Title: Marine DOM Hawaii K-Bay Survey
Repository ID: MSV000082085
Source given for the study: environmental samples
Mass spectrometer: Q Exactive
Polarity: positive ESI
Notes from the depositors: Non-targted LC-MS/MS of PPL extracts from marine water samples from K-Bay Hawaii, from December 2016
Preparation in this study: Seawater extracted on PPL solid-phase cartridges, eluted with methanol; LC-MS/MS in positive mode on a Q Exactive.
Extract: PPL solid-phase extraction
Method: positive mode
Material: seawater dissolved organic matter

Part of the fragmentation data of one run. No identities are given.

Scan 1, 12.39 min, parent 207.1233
mass/charge|norm. int.
165.1135|100
166.0975|36
207.1243|34
148.0868|29
124.0870|28
83.0605|21
166.1180|11
190.0976|10
150.0659|8
167.0800|7
149.0709|6
125.0710|6
149.1073|5
84.0445|4
149.0595|4

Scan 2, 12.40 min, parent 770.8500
mass/charge|norm. int.
226.9515|100
158.9641|47
90.9766|35
362.9265|23
430.9138|9
294.9383|5

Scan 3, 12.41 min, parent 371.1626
mass/charge|norm. int.
371.1628|100
283.2627|9
257.8438|6
135.0876|5

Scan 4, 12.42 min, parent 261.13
mass/charge|norm. int.
261.1305|100
107.9668|10
221.1641|2
91.9280|1
90.9767|1
130.0527|1

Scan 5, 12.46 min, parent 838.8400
mass/charge|norm. int.
226.9515|100
158.9641|46
90.9766|26
362.9262|23
430.9129|17

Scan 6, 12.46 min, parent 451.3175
mass/charge|norm. int.
451.3184|100
162.9980|4
90.9766|4
80.9481|4
89.0599|1
334.7994|1
230.9845|1
216.9241|1
143.0769|1
150.1714|1

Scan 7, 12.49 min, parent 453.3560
mass/charge|norm. int.
453.3552|100
371.1628|19
385.1789|13
90.9767|9
253.1770|8
80.9479|7
413.2679|7
372.1661|4
386.1807|4
413.2142|3
158.9643|2
181.9490|2
82.9450|2
216.9232|1
175.1119|1
97.1007|1
233.0252|1
91.0985|1

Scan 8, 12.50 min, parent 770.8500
mass/charge|norm. int.
226.9517|100
158.9642|49
90.9767|33
362.9267|20
430.9138|10

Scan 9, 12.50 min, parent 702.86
mass/charge|norm. int.
226.9516|100
158.9641|53
90.9766|41
362.9265|19
430.9128|5
294.9375|4
227.9547|4

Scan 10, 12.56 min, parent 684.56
mass/charge|norm. int.
89.0598|100
133.0859|57
177.1117|19
85.1014|17
87.0440|10
117.0908|8
97.1011|7
226.9512|7
90.0633|6
90.9766|5
447.3463|5

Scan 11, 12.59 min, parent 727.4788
mass/charge|norm. int.
727.4810|100
89.0598|14
133.0860|9
252.8758|7
686.4449|6
320.8639|3
90.9766|3
549.4113|3
677.9795|2
638.2248|2
388.8487|2
628.3627|2
291.3645|2

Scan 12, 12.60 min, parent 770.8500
mass/charge|norm. int.
226.9516|100
158.9642|49
90.9767|32
362.9266|20
430.9137|10
227.9549|5
294.9384|5

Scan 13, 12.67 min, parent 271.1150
mass/charge|norm. int.
271.1148|100
230.1398|44
135.0027|42
231.1237|15
162.9976|12
254.2479|9
148.0871|7
225.1099|4
149.0706|3
136.0058|3
90.9766|3
91.9243|2
124.0875|2
125.9402|2

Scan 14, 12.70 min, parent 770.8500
mass/charge|norm. int.
226.9516|100
158.9642|48
90.9767|33
362.9262|22
430.9144|11
294.9379|5

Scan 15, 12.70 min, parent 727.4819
mass/charge|norm. int.
727.4805|100
686.4391|53
687.4393|13
89.0596|3
388.8508|3
91.9263|3
184.8893|3
252.8764|3
133.0855|2
705.4644|2
226.2191|2
320.8633|2

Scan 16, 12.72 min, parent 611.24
mass/charge|norm. int.
447.3447|100
448.3476|39
449.3589|21
135.0027|8
450.3637|7

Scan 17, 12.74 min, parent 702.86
mass/charge|norm. int.
226.9517|100
158.9643|47
90.9767|35
362.9265|20
294.9385|6
227.9551|4

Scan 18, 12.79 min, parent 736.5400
mass/charge|norm. int.
226.9515|100
158.9640|64
90.9767|62
243.9418|34
75.1000|22
107.9669|11
719.5131|9
520.4350|9
175.9547|7
421.7180|6
87.0438|6

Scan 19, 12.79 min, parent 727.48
mass/charge|norm. int.
686.4390|100
687.4421|35
727.4805|10
685.4355|6

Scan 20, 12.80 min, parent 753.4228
mass/charge|norm. int.
685.4357|100
686.4396|68
87.0441|29
226.9521|6
90.9770|6

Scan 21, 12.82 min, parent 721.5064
mass/charge|norm. int.
87.0442|100
505.3988|52
705.5057|38
327.0766|30
226.9513|25
519.2612|25
90.9768|24
579.3580|20
453.2207|20
117.0908|9
506.4042|8
158.9636|8
107.9664|7
417.0610|7
538.4742|6
428.7668|6
133.0862|6
256.0959|6

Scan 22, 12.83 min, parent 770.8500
mass/charge|norm. int.
226.9516|100
158.9642|49
90.9767|36
362.9264|22
430.9143|10
294.9375|5

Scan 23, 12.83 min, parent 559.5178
mass/charge|norm. int.
559.5175|100
519.2606|31
90.9766|2
357.1464|2
135.0031|2

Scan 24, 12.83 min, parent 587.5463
mass/charge|norm. int.
587.5490|100
519.2612|30
520.2643|17
101.0710|8
90.9767|7
216.9225|6
158.9646|4
226.9524|3
80.9482|2
97.1013|1
87.0442|1

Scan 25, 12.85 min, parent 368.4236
mass/charge|norm. int.
368.4251|100
90.9766|18
324.3269|11
104.0082|5
158.9639|4
80.9480|4
107.9667|4
147.0141|4
233.0253|2
87.9770|2
342.1833|1
169.8403|1
106.8568|1
188.8864|1
75.9902|1
114.9614|1
79.0844|1

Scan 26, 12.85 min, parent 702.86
mass/charge|norm. int.
226.9516|100
158.9642|47
90.9767|37
362.9266|19
87.0442|7
430.9129|6
294.9379|5

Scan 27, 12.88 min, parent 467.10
mass/charge|norm. int.
467.1019|100
90.9764|2
385.1785|2
89.0596|2
382.2500|1
120.9668|1
173.8146|1
165.8793|1
82.8738|1

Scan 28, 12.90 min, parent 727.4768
mass/charge|norm. int.
727.4809|100
686.4394|52
687.4446|20
252.8762|5
184.8893|4
705.8008|4
705.4669|3
371.1616|3
90.9768|3
320.8629|3
89.0595|3
690.9918|3
226.9503|3
353.9571|2
293.8115|2
271.0602|2
158.9652|2

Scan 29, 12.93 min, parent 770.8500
mass/charge|norm. int.
226.9517|100
158.9642|44
90.9767|34
362.9265|22
430.9140|10
294.9378|4

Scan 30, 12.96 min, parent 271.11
mass/charge|norm. int.
135.0028|100
230.1403|78
162.9980|29
231.1252|27
254.2478|18
225.1097|11
148.0872|7
124.0869|7
230.0895|5
149.0712|5
